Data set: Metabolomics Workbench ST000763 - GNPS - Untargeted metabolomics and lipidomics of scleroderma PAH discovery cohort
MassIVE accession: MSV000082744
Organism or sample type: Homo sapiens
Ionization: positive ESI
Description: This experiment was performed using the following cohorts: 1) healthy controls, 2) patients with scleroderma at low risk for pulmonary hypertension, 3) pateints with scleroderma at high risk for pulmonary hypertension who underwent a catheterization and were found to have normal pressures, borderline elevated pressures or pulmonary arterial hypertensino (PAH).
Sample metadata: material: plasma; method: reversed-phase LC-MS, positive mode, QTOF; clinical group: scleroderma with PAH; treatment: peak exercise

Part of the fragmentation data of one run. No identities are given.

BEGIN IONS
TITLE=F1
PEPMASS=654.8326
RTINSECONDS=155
337.0242 5
393.0868 5
469.1181 3
525.1801 16
526.1828 6
581.2425 54
582.2469 27
637.3040 100
638.3086 84
654.8313 2
END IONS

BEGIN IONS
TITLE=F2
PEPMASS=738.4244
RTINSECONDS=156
100.1151 1
101.1089 3
102.0927 1
102.1295 29
525.1866 1
581.2404 5
637.3033 15
738.4189 100
END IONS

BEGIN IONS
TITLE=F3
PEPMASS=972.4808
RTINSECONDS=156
525.1794 3
581.2408 18
637.3030 100
638.3081 11
654.3309 32
655.3354 4
972.4791 20
END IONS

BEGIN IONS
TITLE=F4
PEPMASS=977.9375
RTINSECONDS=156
637.3029 3
659.2863 92
659.7815 4
660.2880 43
977.9343 100
END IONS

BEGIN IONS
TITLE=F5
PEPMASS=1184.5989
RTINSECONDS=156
119.0859 3
307.1180 2
397.2015 6
411.1814 3
531.2740 100
548.2989 11
637.3058 8
654.3344 3
1184.5936 41
END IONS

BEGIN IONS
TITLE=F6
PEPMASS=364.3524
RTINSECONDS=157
89.0614 21
133.0867 7
151.0975 100
347.3160 36
END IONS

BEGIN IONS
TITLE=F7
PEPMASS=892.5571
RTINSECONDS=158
239.1405 3
256.1649 3
256.2645 100
256.3003 30
637.3082 6
END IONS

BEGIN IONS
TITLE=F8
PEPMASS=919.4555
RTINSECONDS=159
119.0876 4
307.1181 3
397.2011 6
525.1835 6
531.2753 70
548.2969 6
581.2260 8
581.2451 18
582.2354 6
637.3076 100
638.3107 34
654.3312 21
659.2792 5
919.4468 4
END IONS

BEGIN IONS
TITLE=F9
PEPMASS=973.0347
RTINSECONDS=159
581.2408 14
582.2456 6
637.3038 100
638.3076 54
639.3115 3
654.3325 30
655.3344 17
END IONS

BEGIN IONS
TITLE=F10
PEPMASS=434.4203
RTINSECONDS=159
88.1135 100
193.1245 3
211.0791 4
223.1547 5
264.1710 4
307.1917 5
309.2297 4
351.2189 6
375.2258 6
434.4197 84
END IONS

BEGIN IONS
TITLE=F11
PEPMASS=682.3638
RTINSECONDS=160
469.1145 1
525.1776 3
581.2410 11
637.3057 22
682.3622 100
END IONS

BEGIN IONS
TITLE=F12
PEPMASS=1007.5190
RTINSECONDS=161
369.2980 94
370.3002 100
371.2801 7
371.3070 36
477.2539 20
553.2697 15
637.2961 10
637.3135 9
638.3085 29
655.3287 11
945.4106 18
947.4905 18
947.5238 35
1007.5097 27
END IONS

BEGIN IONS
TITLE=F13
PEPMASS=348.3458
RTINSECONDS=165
69.0743 5
88.1121 6
98.9859 19
113.0599 17
174.9913 5
179.0003 5
239.2354 5
253.0070 15
313.2761 35
330.9997 38
331.2440 9
331.2727 5
331.2922 9
348.3506 100
END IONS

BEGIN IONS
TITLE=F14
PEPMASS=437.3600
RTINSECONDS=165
59.0719 1
142.1348 1
149.0287 1
181.0227 2
182.0278 1
256.9689 6
294.1878 1
336.1832 1
377.2062 3
392.2972 7
419.2631 1
419.3570 3
420.2596 18
437.3603 100
END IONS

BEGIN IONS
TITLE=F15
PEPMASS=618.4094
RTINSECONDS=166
88.0766 2
88.1137 100
531.2769 9
END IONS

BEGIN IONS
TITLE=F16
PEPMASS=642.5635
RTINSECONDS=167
177.1101 1
245.2252 3
263.2347 7
281.2482 23
299.2574 6
299.2975 2
317.2686 16
361.2282 2
362.2343 4
560.3578 1
579.4982 4
625.4906 11
640.5126 2
642.5603 100
END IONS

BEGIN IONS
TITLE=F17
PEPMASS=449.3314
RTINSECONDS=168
59.0626 100
84.0795 10
88.1146 15
222.1231 5
309.1992 11
314.2741 9
337.2368 12
366.2046 16
389.2592 10
389.3385 6
413.3428 57
431.3503 34
431.3915 34
END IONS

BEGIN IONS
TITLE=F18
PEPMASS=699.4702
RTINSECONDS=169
219.1752 89
231.1743 40
496.2487 5
552.3065 6
608.3602 10
608.3813 12
639.3059 16
639.3612 8
639.4031 6
639.4412 7
641.4570 10
663.4530 14
682.4362 5
699.4686 100
END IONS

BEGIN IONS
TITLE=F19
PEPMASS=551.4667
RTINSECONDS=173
119.0847 5
371.2144 8
400.2249 16
403.2008 6
417.3666 15
491.2501 24
491.3206 9
497.4258 23
505.4439 7
515.4389 22
533.4533 100
534.2760 71
534.3173 7
551.4603 91
END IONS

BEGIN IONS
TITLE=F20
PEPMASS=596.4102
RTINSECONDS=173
137.0570 7
219.1736 3
279.2370 6
403.3545 23
409.3516 4
419.3818 5
525.4593 7
533.4595 4
543.3548 3
543.4696 12
543.4940 14
561.4828 100
578.4827 5
579.4865 27
END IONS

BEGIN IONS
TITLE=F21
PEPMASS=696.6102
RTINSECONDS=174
59.0631 3
100.1133 12
184.0740 7
281.2378 2
309.2777 5
355.2174 5
356.2194 4
579.5093 4
581.5333 17
635.4545 4
636.4553 47
658.4535 2
679.5117 4
696.6088 100
END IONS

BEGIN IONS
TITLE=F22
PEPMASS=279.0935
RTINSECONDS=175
54.9902 3
71.9516 3
88.1138 3
98.9767 91
149.0225 43
158.9963 57
159.0329 55
173.0507 7
201.0471 34
205.0852 11
219.0166 6
219.0536 20
219.0899 12
279.0914 100
END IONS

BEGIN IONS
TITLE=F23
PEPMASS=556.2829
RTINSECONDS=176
159.0805 17
175.0159 6
223.0627 5
231.0795 6
268.9856 3
355.0694 8
357.0684 9
371.1029 7
371.2269 7
372.1028 5
373.0992 17
483.1942 8
539.2520 100
539.4702 3
END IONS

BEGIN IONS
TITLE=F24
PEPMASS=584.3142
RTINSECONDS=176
159.0802 15
175.0139 6
219.1759 5
231.0748 7
483.1892 6
497.2670 5
521.4521 5
539.2518 100
543.3553 5
548.4172 5
549.4542 14
567.4492 17
567.4720 8
584.3173 99
END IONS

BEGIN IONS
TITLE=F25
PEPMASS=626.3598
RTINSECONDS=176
88.1129 25
563.3550 3
563.4655 3
619.4904 5
626.3559 100
END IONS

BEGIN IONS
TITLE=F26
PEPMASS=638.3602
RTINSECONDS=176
326.3024 7
525.1943 5
526.1748 5
526.1974 5
539.2473 16
553.2552 15
553.2721 5
575.4897 10
582.2405 39
582.2632 7
594.2025 7
621.2885 8
621.3290 5
638.3643 100
END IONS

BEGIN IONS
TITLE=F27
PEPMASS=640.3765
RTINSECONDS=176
102.1284 46
279.2289 22
297.2698 35
297.2794 9
463.3807 17
543.0621 57
555.2339 12
580.3281 62
587.5041 62
595.4916 31
605.4967 13
605.5156 13
623.5275 67
640.3843 100
END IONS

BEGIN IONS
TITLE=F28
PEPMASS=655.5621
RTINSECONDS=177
59.0629 10
125.1107 1
337.0208 1
444.3585 1
526.1786 4
581.2475 2
582.2427 14
620.3024 4
637.2935 1
638.3080 48
655.5612 100
END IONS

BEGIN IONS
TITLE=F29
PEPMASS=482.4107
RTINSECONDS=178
88.1141 7
133.0891 16
283.1778 31
395.2328 6
407.3539 8
419.3665 6
419.3884 25
429.3719 24
447.3903 41
465.3312 17
465.3612 18
465.3874 13
465.4264 9
482.4068 100
END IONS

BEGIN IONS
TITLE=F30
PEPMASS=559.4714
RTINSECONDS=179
59.0605 1
163.1578 2
269.1340 1
427.3532 1
497.3586 6
499.3215 6
500.3218 11
523.4346 7
523.4558 6
541.4211 3
541.4580 9
541.4758 2
542.3000 2
559.4687 100
END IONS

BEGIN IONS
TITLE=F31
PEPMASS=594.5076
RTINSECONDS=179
265.2154 2
279.2305 5
321.2760 2
391.3569 10
405.3743 6
435.3470 4
463.3733 3
477.4105 3
513.4695 4
523.4451 8
541.4657 18
559.4711 100
577.4807 54
594.5002 25
END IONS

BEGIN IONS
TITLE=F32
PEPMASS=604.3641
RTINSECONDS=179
74.0981 19
88.1111 2
119.0846 5
263.1226 5
323.2786 3
397.2168 2
411.1824 3
531.2618 6
531.2889 7
544.3668 2
545.2693 4
587.3012 7
587.3329 18
604.3589 100
END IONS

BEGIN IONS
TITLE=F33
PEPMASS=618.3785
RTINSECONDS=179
88.0775 1
88.1137 48
119.0875 1
161.1301 1
338.2294 1
435.1747 1
531.2618 1
531.2816 3
573.3262 3
618.3801 100
END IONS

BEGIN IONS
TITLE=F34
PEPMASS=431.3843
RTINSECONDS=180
59.0637 6
88.1157 13
95.0826 3
119.0879 4
133.0960 4
173.1387 11
209.1771 8
226.1797 5
228.1921 19
244.1961 18
244.2419 4
312.2974 5
413.3452 5
431.3846 100
END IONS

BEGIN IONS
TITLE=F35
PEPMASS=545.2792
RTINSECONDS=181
165.0325 4
183.0412 15
229.0019 32
247.1671 3
295.2273 3
321.2425 4
379.1016 10
417.1560 2
433.7772 4
435.1705 100
527.4838 2
545.2812 43
END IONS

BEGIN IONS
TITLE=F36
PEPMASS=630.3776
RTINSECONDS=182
83.0865 1
100.1132 14
119.0875 8
133.0641 3
219.1661 1
235.1453 1
263.1284 3
397.2044 4
411.1775 4
531.2745 44
630.3757 100
END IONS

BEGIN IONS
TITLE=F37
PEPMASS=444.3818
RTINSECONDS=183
100.1115 30
309.2112 47
310.2174 80
315.1775 44
323.2181 27
324.2313 100
361.2318 29
381.3663 21
399.2413 69
409.3672 35
426.2929 18
427.3073 27
427.3893 18
444.3804 34
END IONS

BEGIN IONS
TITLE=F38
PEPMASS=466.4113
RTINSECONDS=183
88.1135 2
89.0598 5
133.0848 7
177.1110 2
239.1480 11
294.3130 7
312.3282 4
406.2305 11
413.3252 3
431.3595 10
431.3844 3
449.2602 4
449.3814 78
466.4071 100
END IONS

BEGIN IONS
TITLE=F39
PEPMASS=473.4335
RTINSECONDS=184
59.0634 73
88.1151 32
102.1304 5
219.1753 15
220.1754 57
309.2106 23
413.2665 100
415.2782 5
420.3905 50
438.4146 16
456.2561 33
END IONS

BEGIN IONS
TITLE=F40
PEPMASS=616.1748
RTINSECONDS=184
263.2444 2
264.2388 3
281.2470 3
300.2611 3
301.2706 3
317.2691 6
318.2733 3
319.2733 1
554.1900 2
557.1625 8
580.4962 3
581.5026 4
599.5156 10
616.1749 100
END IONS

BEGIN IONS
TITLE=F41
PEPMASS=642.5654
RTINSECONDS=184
245.2234 2
263.2380 5
281.2473 18
299.2548 5
317.2693 11
326.3100 1
361.2338 5
362.2357 3
561.4871 4
579.4963 6
597.5105 2
624.4357 2
625.5275 1
642.5608 100
END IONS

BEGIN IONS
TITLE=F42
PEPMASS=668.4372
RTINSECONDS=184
59.0620 8
309.2077 38
309.2379 4
310.2012 9
310.2142 45
323.2221 27
324.2246 31
342.2449 6
527.3668 5
595.2538 10
607.5168 5
608.4988 52
619.3936 8
668.4471 100
END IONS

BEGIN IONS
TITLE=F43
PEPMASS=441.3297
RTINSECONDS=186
59.0617 3
321.2011 6
323.2263 100
340.1983 2
381.1818 7
381.2574 6
381.2729 10
383.2442 5
383.2968 8
383.3245 2
405.3802 5
406.3630 4
406.3759 9
441.3318 86
END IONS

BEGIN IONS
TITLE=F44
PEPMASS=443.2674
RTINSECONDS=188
309.2094 41
323.2258 100
341.2328 3
383.2446 19
END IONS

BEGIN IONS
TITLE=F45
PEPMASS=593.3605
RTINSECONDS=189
251.0455 6
279.2263 2
280.2376 2
307.1075 13
363.1703 36
419.2346 18
475.2906 14
522.4260 2
537.2902 2
558.4568 8
575.4672 2
575.4948 2
576.4728 9
593.3572 100
END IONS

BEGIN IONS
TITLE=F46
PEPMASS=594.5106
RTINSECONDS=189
279.2308 5
293.2474 3
363.1772 3
364.1764 3
391.3584 5
405.3721 14
419.3851 4
449.3662 3
477.3919 3
523.4498 7
541.4555 12
559.4703 100
577.4828 66
594.5027 24
END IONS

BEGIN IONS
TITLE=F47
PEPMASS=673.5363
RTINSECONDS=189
329.2420 100
367.2813 16
389.2609 5
613.5036 3
673.5317 54
END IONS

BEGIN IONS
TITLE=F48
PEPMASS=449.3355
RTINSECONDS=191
59.0633 45
104.9934 13
315.2241 11
348.1945 2
367.2833 100
389.2592 30
413.3391 2
414.3227 2
431.3883 3
432.3347 8
449.3391 85
END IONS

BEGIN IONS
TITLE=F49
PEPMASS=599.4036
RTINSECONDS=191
203.1433 2
219.1746 84
220.1788 100
221.1811 41
526.3161 3
546.4973 4
564.5046 2
581.4548 2
582.3831 15
END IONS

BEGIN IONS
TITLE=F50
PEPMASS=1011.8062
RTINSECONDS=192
309.2129 3
383.2471 2
635.4871 2
667.5178 83
727.5422 12
951.6414 2
1011.8111 100
END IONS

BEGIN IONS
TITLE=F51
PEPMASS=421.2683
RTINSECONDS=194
113.0005 19
129.0165 3
169.0262 79
256.9995 4
314.0097 2
326.0460 4
338.1924 3
338.2128 3
338.9655 3
339.2188 3
380.2388 2
403.3542 3
404.2447 4
421.2700 100
END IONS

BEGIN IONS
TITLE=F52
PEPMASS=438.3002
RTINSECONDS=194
113.0003 14
169.0261 75
421.2715 100
438.2984 26
END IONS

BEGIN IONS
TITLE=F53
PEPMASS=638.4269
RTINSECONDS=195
59.0635 20
353.1917 1
354.1993 1
581.2566 1
582.2413 1
582.2737 1
621.3101 1
638.4255 100
END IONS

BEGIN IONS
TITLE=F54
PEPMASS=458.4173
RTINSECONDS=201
88.1136 100
155.0317 4
299.1656 3
315.1817 4
338.2066 13
377.3406 3
377.3675 5
395.3916 13
398.2499 5
398.2964 20
399.2494 4
423.3813 7
441.3259 17
458.4196 66
END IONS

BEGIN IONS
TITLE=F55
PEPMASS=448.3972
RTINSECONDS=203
81.0295 3
88.1121 5
111.0478 2
147.0648 18
363.2227 6
365.1838 3
365.2192 18
367.3493 7
385.3441 6
413.3246 42
430.3705 8
431.2947 6
431.3337 41
448.4017 100
END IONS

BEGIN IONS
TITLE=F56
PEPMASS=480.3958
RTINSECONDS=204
88.1124 79
89.1149 29
90.1173 4
101.1068 2
372.9717 3
420.2658 3
445.3486 5
463.3961 13
480.3917 100
END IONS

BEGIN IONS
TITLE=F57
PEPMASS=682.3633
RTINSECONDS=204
59.0639 2
119.0844 3
133.0647 3
235.1509 2
237.1680 3
307.1122 2
353.1927 2
397.2134 2
531.2637 8
608.2784 2
637.3235 22
665.3315 9
665.3547 6
682.3644 100
END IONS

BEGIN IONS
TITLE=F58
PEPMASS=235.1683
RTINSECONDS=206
57.0746 3
98.9739 1
113.9552 3
150.0912 3
151.0527 4
151.0616 4
179.1061 15
218.1073 3
235.1670 100
END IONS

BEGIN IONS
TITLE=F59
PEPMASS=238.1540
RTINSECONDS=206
84.0814 24
88.1104 5
111.0487 2
112.0510 11
127.0814 7
137.0347 18
137.0663 2
151.0819 11
154.0901 5
196.1098 27
196.1398 27
196.9224 6
238.1528 100
END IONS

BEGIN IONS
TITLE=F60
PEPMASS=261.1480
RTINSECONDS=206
59.0635 8
98.9757 100
99.9819 10
140.0053 25
140.0167 9
141.0040 32
141.0390 3
158.9954 5
159.0304 20
159.9989 5
160.0278 10
160.0372 18
200.0621 11
201.0699 6
END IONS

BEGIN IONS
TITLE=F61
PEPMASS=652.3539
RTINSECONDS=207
88.1138 22
100.1165 2
262.1048 3
652.3535 100
END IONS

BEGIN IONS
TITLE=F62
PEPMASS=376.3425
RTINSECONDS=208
99.1279 18
133.0852 55
177.1116 25
183.2092 40
256.9653 30
267.2649 22
293.2005 20
315.2863 42
316.0113 24
341.2752 19
341.2997 84
359.1992 14
359.3127 74
376.3372 100
END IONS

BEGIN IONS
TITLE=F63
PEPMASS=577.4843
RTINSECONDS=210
119.0861 7
279.2332 3
391.3565 16
398.1998 4
405.3752 6
413.2672 3
435.3510 3
523.4504 6
531.2830 3
532.2784 34
541.4584 9
559.4689 40
560.4715 4
577.4805 100
END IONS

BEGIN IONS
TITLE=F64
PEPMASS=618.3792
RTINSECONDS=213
88.1132 22
119.0843 1
161.1367 1
281.2494 1
441.3173 1
531.2655 2
558.3578 1
559.1703 1
559.2999 1
573.3164 1
577.1928 3
601.3287 1
601.4835 1
618.3798 100
END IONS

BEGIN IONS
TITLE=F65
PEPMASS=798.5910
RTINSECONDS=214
149.0233 19
167.0343 6
261.1479 3
279.1590 8
391.2851 100
408.3108 3
END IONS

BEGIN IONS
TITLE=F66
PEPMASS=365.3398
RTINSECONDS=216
67.0556 6
81.0679 8
84.0809 4
109.1027 30
156.9727 4
239.2425 7
264.1401 13
278.1791 9
282.1486 12
282.1800 7
306.2192 4
323.1353 4
347.2857 7
365.3377 100
END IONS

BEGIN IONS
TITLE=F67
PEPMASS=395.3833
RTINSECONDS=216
59.0605 15
84.0848 13
88.1139 9
149.0229 16
151.0310 40
195.1243 14
209.1267 19
240.1723 10
252.1224 46
252.1717 36
312.1468 69
335.2358 24
377.3807 54
395.3858 100
END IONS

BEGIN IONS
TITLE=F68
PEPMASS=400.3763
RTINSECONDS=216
88.1135 100
102.1326 10
134.1196 8
165.0854 14
197.1483 5
199.0743 16
271.1609 20
337.2791 6
340.1820 8
355.1076 15
382.3710 11
383.2874 10
383.3112 7
383.3534 39
END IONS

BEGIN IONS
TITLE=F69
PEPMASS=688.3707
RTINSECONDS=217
105.0693 8
245.1077 5
269.1299 5
285.1726 10
391.2879 7
403.2106 6
431.2278 29
503.3110 6
511.2534 13
549.2638 17
551.2858 55
625.4125 6
671.3422 64
688.3664 100
END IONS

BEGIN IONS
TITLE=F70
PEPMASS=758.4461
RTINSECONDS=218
88.1149 8
184.0738 13
219.1708 1
413.2652 1
414.2629 2
415.0302 1
503.0979 1
654.3782 2
675.2006 1
698.3785 1
758.4450 100
END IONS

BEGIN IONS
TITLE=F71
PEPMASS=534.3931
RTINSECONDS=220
88.1136 34
143.1194 1
143.1547 3
369.0186 1
397.0228 1
397.0477 3
427.0954 3
439.1076 3
439.1299 1
481.4000 2
490.2045 1
517.2411 1
517.2845 1
534.3888 100
END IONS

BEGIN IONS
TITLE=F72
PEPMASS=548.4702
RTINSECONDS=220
101.1091 7
102.1277 33
119.0846 22
217.1307 6
263.1335 8
279.2314 15
397.2022 11
411.1799 6
495.4171 16
513.4155 8
513.4378 9
531.2726 100
531.4429 61
548.4705 29
END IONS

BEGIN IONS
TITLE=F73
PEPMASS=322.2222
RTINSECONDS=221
88.1213 24
104.9925 16
150.0621 7
154.0936 5
197.1018 16
221.1278 13
239.1137 4
239.1513 100
262.2726 5
262.9835 7
263.1454 33
280.1369 29
280.1670 19
305.2689 5
END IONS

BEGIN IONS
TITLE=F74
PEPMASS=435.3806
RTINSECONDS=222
59.0630 2
84.0800 3
88.1105 3
127.0823 1
239.1431 1
350.2198 3
352.1814 2
352.1961 6
417.2916 1
417.3622 5
435.3805 100
END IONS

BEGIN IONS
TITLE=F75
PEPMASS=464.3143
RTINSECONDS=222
74.0986 39
83.0521 3
88.1124 2
181.0299 6
370.3425 3
381.2109 2
423.3250 13
446.4156 2
447.2875 100
END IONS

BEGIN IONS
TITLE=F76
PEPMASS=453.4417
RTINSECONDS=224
59.0623 31
88.1107 13
239.1442 8
240.1640 5
306.2542 4
352.1897 8
366.2121 6
417.4134 5
418.3308 5
418.3691 16
435.2637 7
436.3590 5
436.3780 7
453.4423 100
END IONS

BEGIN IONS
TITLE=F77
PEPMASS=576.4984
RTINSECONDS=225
81.0712 2
279.2326 39
375.3233 2
447.3478 3
461.3649 2
523.4517 7
531.2711 5
541.4589 12
558.4693 2
559.4713 100
576.4958 80
END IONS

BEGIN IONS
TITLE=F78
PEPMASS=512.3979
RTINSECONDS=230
133.0877 23
177.0898 14
177.1096 13
327.2029 100
351.2987 21
379.3556 32
417.3412 13
421.3701 56
449.3642 35
459.4193 18
467.3719 59
477.3492 29
495.3530 13
495.3961 38
END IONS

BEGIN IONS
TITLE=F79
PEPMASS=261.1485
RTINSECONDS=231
98.9754 100
99.9768 14
101.9495 12
139.9971 21
140.9978 14
141.0397 26
159.0321 15
160.0018 7
160.0335 37
180.9817 31
201.0253 12
201.0443 16
201.0523 20
201.1013 12
END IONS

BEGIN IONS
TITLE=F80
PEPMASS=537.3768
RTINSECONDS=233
59.0640 7
88.1133 10
119.0847 8
129.0546 13
147.0581 5
239.2297 11
239.2440 8
281.0565 11
385.2906 100
403.3060 74
415.0539 7
504.0994 7
519.3944 10
520.4419 20
END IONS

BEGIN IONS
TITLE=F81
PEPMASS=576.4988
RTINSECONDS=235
81.0712 2
95.0865 3
137.1323 3
173.1326 2
209.1524 3
223.1699 2
261.2231 2
279.2323 73
447.3456 4
523.4516 5
531.2754 2
541.4621 13
559.4719 99
576.4957 100
END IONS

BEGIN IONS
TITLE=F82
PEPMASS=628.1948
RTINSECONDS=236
207.0317 8
223.0634 26
266.9996 20
281.0524 21
297.0804 8
341.0195 22
355.0697 84
371.1020 100
429.0898 18
445.1158 30
593.1532 5
611.1701 3
611.2796 3
628.1929 65
END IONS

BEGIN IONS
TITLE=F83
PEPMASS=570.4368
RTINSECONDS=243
133.0641 3
177.0903 38
255.2297 4
263.2385 2
371.2094 8
385.2092 6
483.3105 2
489.4652 17
499.4506 6
507.4750 5
517.4614 15
535.4684 12
553.4810 14
570.4334 100
END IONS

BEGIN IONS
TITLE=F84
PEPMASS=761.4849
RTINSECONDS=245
179.1066 5
219.1745 92
688.3942 4
744.4545 12
761.4847 100
END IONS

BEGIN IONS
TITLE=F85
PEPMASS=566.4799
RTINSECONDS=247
88.1134 16
161.1308 2
369.3515 100
479.3765 3
549.4499 2
END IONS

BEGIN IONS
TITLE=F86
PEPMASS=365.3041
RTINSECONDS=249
84.0826 2
123.1232 1
180.0417 2
222.1254 2
236.1427 1
238.1565 2
264.1579 2
264.2092 2
266.1485 3
281.1635 2
282.1242 2
282.1518 5
347.3241 3
365.3025 100
END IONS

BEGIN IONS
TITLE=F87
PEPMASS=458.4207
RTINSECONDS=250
88.1136 100
286.1721 2
398.2924 17
423.3845 3
441.3409 2
441.3616 2
458.4180 86
END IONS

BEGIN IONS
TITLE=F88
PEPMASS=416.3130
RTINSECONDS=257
88.1133 24
107.0495 6
135.0792 50
147.1139 7
191.1438 16
191.1568 4
193.1265 9
247.2042 10
249.1850 7
287.1649 40
343.2274 49
399.1794 4
399.2364 4
416.3137 100
END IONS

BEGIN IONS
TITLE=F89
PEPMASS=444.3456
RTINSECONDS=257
88.1150 20
121.0673 8
153.1241 18
199.0799 10
258.0129 17
299.1747 12
315.1696 19
340.0186 7
384.0030 28
399.2507 29
409.3799 22
427.3041 100
427.3629 67
427.3854 41
END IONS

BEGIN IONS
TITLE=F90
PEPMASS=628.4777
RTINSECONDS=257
57.0719 1
84.0848 1
119.0815 6
133.0627 3
135.0811 2
161.1348 1
177.0921 31
315.3006 2
414.2735 3
415.2321 9
485.3553 2
611.4322 39
611.4706 2
628.4755 100
END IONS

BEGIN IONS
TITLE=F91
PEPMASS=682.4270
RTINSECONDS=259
119.0858 19
133.0647 15
235.1464 8
237.1628 18
307.1183 14
411.1820 20
441.1852 8
441.2005 6
531.2789 40
545.2548 7
622.4150 12
637.2770 5
646.3646 7
665.3440 100
END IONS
